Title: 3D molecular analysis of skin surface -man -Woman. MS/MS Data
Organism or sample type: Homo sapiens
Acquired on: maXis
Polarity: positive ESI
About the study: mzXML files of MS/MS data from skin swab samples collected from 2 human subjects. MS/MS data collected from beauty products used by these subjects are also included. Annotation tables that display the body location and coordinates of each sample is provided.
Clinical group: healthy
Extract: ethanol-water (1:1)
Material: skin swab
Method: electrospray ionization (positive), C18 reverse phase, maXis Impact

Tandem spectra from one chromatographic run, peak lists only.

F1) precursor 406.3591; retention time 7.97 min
195.1261 <100> 211.0303 <65> 247.2329 <84> 270.9836 <63> 277.2173 <86> 346.2105 <86> 347.0367 <88> 348.1684 <57> 360.3114 <59> 364.0952 <71>
367.1508 <73> 373.2929 <80> 393.2629 <61> 404.2830 <61>

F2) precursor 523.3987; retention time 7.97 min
99.0448 <23> 211.0940 <57> 236.8765 <28> 261.2863 <20> 313.2876 <24> 316.1403 <31> 389.3145 <23> 417.2867 <26> 451.0855 <27> 459.9073 <23>
505.3019 <24> 520.3088 <30> 520.3814 <22> 521.3469 <100>

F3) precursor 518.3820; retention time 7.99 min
209.0742 <53> 210.2447 <39> 243.1538 <47> 265.1068 <37> 277.1080 <42> 338.3498 <36> 487.3287 <44> 497.3718 <37> 515.3745 <100> 515.4448 <42>
515.8543 <36> 516.3300 <81> 516.3764 <90> 516.8396 <41>

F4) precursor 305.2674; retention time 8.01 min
99.0409 <81> 181.1444 <100> 275.0348 <78> 303.1066 <64>

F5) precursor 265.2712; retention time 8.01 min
99.0805 <42> 108.0873 <62> 109.1037 <41> 119.0815 <47> 130.0081 <55> 139.1140 <31> 140.1558 <32> 161.1071 <42> 207.1656 <33> 223.1196 <44>
247.2439 <100> 263.1588 <47>

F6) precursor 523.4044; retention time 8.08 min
121.0374 <12> 298.8018 <15> 307.7118 <16> 340.3073 <16> 381.3024 <14> 383.2362 <16> 387.2654 <15> 390.1552 <12> 453.3029 <12> 509.3805 <21>
520.3660 <23> 521.1817 <14> 521.2444 <12> 521.3424 <100>

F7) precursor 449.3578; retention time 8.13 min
200.9737 <35> 308.8893 <31> 319.2581 <38> 358.2893 <35> 371.2039 <29> 381.2975 <100> 382.3055 <36> 401.7737 <40> 403.2791 <33> 411.2794 <43>
428.3764 <35> 430.3310 <29> 447.2261 <43> 447.2774 <33>

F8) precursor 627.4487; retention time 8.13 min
134.9926 <70> 173.1508 <68> 205.1880 <56> 329.6752 <52> 357.2127 <54> 461.1370 <53> 528.3242 <53> 565.3257 <62> 590.0588 <65> 616.0079 <63>
624.3668 <53> 624.7120 <81> 624.9131 <54> 625.3943 <100>

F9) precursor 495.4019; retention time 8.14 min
140.0780 <57> 161.0236 <61> 309.3162 <82> 327.2910 <67> 332.2603 <59> 339.2952 <57> 361.3130 <57> 381.2789 <100> 429.3036 <58> 453.3283 <57>
455.2710 <62> 492.3409 <58> 493.1360 <76> 493.8015 <75>

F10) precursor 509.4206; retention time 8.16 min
189.1099 <49> 193.1460 <42> 217.1859 <50> 226.1245 <40> 259.7890 <47> 261.2409 <56> 353.3000 <40> 384.1673 <45> 427.1040 <40> 498.3375 <43>
506.1291 <46> 507.1824 <41> 507.3290 <100> 507.8004 <42>

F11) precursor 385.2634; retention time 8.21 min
96.0552 <100> 109.1119 <87> 160.1258 <75> 179.1386 <83> 221.9040 <100> 241.1994 <72> 324.3094 <65> 327.2297 <65> 339.3386 <70> 367.3307 <93>
367.3604 <68> 368.3393 <68> 372.2053 <68> 382.2976 <70>

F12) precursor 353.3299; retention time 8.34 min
100.9711 <44> 129.1019 <41> 150.1133 <47> 236.9956 <55> 239.9983 <45> 310.3141 <42> 313.2910 <95> 314.2918 <42> 330.9444 <43> 331.3070 <100>
335.3396 <48> 351.1673 <99> 351.2052 <41> 351.2806 <44>
